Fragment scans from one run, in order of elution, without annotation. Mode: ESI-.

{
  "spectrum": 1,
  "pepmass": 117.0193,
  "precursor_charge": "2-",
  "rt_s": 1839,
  "peakList": {"59.0133": 4, "71.0499": 2, "73.0291": 100, "99.0088": 9, "117.0194": 29}
}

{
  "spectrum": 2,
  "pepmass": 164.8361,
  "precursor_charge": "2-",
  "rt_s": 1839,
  "peakList": {"93.0346": 1, "164.8362": 100}
}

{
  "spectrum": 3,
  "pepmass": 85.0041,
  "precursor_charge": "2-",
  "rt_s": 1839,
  "peakList": {"50.4385": 1, "54.7035": 1, "55.4297": 1, "56.6411": 1, "57.9929": 9, "58.1627": 1, "58.5245": 1, "58.6640": 1, "59.5273": 2, "74.1088": 1, "81.3576": 1, "85.0042": 100, "88.8295": 1, "100.4631": 1}
}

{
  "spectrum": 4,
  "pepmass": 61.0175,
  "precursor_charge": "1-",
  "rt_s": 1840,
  "peakList": {"60.9880": 7, "60.9925": 3, "61.0176": 100}
}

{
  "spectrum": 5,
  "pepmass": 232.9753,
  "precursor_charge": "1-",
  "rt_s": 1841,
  "peakList": {"59.0133": 100, "188.9857": 7}
}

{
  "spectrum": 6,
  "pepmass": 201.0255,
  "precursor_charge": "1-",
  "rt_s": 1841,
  "peakList": {"59.0133": 100, "157.0357": 8, "159.0150": 4, "201.0256": 8}
}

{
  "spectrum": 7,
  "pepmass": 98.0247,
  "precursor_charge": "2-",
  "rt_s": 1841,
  "peakList": {"58.6858": 1, "58.9495": 1, "60.1264": 1, "61.6586": 1, "65.9894": 1, "67.1672": 1, "69.5115": 1, "71.0135": 1, "73.8407": 1, "76.8859": 1, "78.2245": 1, "98.0247": 100}
}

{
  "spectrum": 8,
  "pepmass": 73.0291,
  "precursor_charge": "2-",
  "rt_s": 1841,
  "peakList": {"64.0496": 1, "66.4193": 1, "67.9375": 1, "69.1009": 1, "70.0543": 1, "73.0291": 100}
}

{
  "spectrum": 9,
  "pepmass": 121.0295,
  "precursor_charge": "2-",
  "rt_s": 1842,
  "peakList": {"50.9886": 1, "52.0813": 1, "53.0765": 1, "57.0308": 1, "68.5134": 1, "90.0887": 1, "91.6336": 2, "93.0345": 5, "104.5746": 1, "107.0871": 1, "121.0295": 100, "124.9191": 1, "135.8965": 1, "139.1114": 1}
}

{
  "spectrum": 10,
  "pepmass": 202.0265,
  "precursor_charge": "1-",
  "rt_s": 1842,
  "peakList": {"59.0133": 100, "60.0166": 15, "158.0360": 5, "159.8942": 3, "202.0267": 7}
}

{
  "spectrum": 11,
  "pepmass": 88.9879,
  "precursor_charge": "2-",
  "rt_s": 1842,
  "peakList": {"50.3693": 4, "52.3633": 4, "58.3153": 4, "58.3963": 4, "59.0133": 100, "59.6514": 4, "60.9926": 34, "67.2954": 5, "71.0135": 4, "75.0794": 4, "76.6846": 4, "85.2095": 4, "85.5754": 4, "88.9880": 18, "91.6321": 8, "91.6344": 5, "94.5258": 4, "94.6842": 4, "99.1013": 4, "104.6629": 4, "108.2493": 4}
}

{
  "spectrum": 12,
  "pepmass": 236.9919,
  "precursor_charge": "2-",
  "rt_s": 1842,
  "peakList": {"59.0133": 100, "133.9682": 8, "176.9711": 7, "177.9581": 7, "194.9818": 51}
}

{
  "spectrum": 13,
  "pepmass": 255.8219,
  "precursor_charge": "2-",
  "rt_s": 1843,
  "peakList": {"219.8455": 100, "237.9385": 4}
}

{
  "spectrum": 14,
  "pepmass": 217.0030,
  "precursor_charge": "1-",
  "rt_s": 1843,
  "peakList": {"59.0133": 100, "156.9995": 2, "174.9926": 43, "217.0032": 9}
}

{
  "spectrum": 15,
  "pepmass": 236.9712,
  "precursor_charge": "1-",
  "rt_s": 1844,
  "peakList": {"59.0133": 100, "133.9682": 8, "176.9712": 9, "177.9580": 7, "194.9818": 49}
}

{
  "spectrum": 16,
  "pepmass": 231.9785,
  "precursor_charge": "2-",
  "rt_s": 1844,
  "peakList": {"59.0133": 100, "187.9886": 9}
}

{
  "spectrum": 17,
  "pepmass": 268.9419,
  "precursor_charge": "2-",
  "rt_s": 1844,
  "peakList": {"164.9312": 43, "166.9105": 100, "182.9420": 16, "184.9211": 29, "208.9212": 76, "226.9318": 86}
}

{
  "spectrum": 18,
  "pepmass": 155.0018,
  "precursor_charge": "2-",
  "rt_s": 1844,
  "peakList": {"50.5835": 38, "54.0257": 33, "56.1369": 38, "57.6082": 38, "59.0132": 39, "59.0490": 34, "65.1015": 46, "68.0591": 46, "98.3843": 37, "99.1005": 40, "102.4226": 58, "111.0816": 100, "112.4108": 44, "127.3394": 48, "158.5646": 43, "173.1249": 48}
}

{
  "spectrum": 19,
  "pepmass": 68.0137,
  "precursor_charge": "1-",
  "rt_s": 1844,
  "peakList": {"50.0029": 60, "68.0137": 100}
}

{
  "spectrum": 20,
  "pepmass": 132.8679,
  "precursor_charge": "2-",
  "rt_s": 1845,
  "peakList": {"59.0132": 4, "71.0134": 33, "72.9927": 8, "89.0243": 7, "115.0037": 79, "132.8679": 100}
}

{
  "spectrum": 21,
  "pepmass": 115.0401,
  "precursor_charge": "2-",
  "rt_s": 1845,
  "peakList": {"57.1704": 2, "59.0133": 17, "63.3967": 2, "64.3568": 2, "67.5849": 2, "71.0133": 9, "71.0498": 100, "73.0404": 4, "77.1979": 2, "78.1739": 2, "78.2120": 2, "86.9379": 3, "91.6326": 3, "97.0294": 10, "106.6475": 3, "115.0400": 56, "122.2238": 2, "129.5339": 2}
}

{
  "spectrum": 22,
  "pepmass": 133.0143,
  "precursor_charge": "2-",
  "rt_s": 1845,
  "peakList": {"59.0132": 3, "71.0135": 42, "72.9927": 10, "75.0083": 6, "89.0242": 7, "115.0037": 100, "133.0144": 45}
}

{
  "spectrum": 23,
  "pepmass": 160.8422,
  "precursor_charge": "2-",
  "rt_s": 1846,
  "peakList": {"160.8422": 100, "160.8929": 2, "160.9140": 1}
}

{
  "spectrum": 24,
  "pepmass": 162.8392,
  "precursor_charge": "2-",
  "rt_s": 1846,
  "peakList": {"119.0503": 1, "162.8393": 100}
}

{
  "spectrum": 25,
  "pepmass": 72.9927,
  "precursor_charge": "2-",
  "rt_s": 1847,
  "peakList": {"52.7193": 1, "56.3303": 1, "60.3820": 1, "63.3507": 1, "65.7623": 1, "66.9952": 1, "67.6293": 1, "72.9927": 100}
}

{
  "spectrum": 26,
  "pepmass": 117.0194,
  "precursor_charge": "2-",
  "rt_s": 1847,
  "peakList": {"59.0133": 5, "71.0498": 2, "73.0291": 100, "99.0088": 11, "117.0194": 28}
}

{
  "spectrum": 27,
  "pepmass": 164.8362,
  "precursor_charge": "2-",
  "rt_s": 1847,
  "peakList": {"93.0344": 1, "164.8362": 100}
}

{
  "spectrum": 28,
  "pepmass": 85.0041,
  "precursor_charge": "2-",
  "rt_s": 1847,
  "peakList": {"55.9373": 1, "57.9928": 9, "60.5790": 1, "61.8102": 1, "65.2328": 1, "66.3365": 1, "72.7783": 1, "85.0042": 100, "91.6321": 1}
}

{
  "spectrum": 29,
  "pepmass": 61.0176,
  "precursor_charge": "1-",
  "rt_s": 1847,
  "peakList": {"60.9881": 6, "60.9926": 3, "61.0176": 100}
}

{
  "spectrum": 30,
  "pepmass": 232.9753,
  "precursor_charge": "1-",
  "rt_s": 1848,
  "peakList": {"59.0133": 100, "188.9857": 6}
}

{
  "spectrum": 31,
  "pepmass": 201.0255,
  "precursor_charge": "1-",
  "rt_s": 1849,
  "peakList": {"59.0133": 100, "125.0972": 2, "157.0358": 10, "159.0151": 3, "201.0256": 6}
}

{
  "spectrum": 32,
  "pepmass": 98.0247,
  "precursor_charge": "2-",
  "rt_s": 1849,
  "peakList": {"52.1507": 1, "56.9154": 1, "57.3879": 1, "57.8621": 1, "66.7875": 1, "68.1504": 1, "71.0133": 1, "88.1719": 1, "98.0247": 100, "102.5413": 1, "112.9132": 1, "112.9413": 1, "116.1663": 1}
}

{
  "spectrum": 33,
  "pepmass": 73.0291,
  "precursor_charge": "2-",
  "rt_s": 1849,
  "peakList": {"52.3572": 1, "54.4365": 1, "56.6904": 1, "59.6882": 1, "69.1995": 1, "73.0291": 100, "75.1810": 1, "76.6405": 1, "78.4573": 1, "78.5904": 1, "82.0378": 1, "85.9019": 1, "89.5554": 1}
}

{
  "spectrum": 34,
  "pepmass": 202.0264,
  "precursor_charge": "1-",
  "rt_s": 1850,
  "peakList": {"59.0133": 100, "60.0166": 15, "158.0369": 4, "159.8938": 3, "160.0161": 3, "202.0274": 8}
}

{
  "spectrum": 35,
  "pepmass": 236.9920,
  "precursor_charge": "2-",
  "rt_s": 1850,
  "peakList": {"59.0133": 100, "133.9682": 8, "176.9711": 10, "177.9582": 7, "194.9818": 46}
}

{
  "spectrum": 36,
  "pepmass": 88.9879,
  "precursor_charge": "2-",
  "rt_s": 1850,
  "peakList": {"50.3616": 4, "58.8190": 5, "59.0133": 100, "59.3444": 5, "60.9925": 35, "61.2049": 4, "64.9439": 5, "68.9216": 5, "71.8279": 4, "75.2801": 5, "87.3635": 4, "88.9879": 30, "90.5601": 4, "92.1512": 5, "104.5006": 5, "105.1444": 4, "105.3368": 5}
}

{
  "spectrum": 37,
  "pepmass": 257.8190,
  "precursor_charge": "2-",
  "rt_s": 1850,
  "peakList": {"219.8455": 48, "221.8425": 100}
}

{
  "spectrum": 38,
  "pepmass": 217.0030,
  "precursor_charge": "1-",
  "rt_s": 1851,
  "peakList": {"59.0133": 100, "156.9995": 2, "174.9926": 42, "217.0031": 9}
}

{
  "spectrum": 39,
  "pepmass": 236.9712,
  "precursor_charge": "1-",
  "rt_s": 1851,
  "peakList": {"59.0133": 100, "133.9682": 9, "176.9712": 9, "177.9582": 7, "194.9818": 46}
}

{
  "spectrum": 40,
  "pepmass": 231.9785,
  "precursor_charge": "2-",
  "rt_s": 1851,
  "peakList": {"59.0133": 100, "187.9887": 8}
}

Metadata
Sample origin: Mus musculus
Acquired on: Thermo Exactive Plus Orbitrap
Treatment: cystine starvation plus LPS
Time: 9 h
Method: HILIC, negative mode
Material: bone marrow-derived macrophages
Genotype: wild type
Sample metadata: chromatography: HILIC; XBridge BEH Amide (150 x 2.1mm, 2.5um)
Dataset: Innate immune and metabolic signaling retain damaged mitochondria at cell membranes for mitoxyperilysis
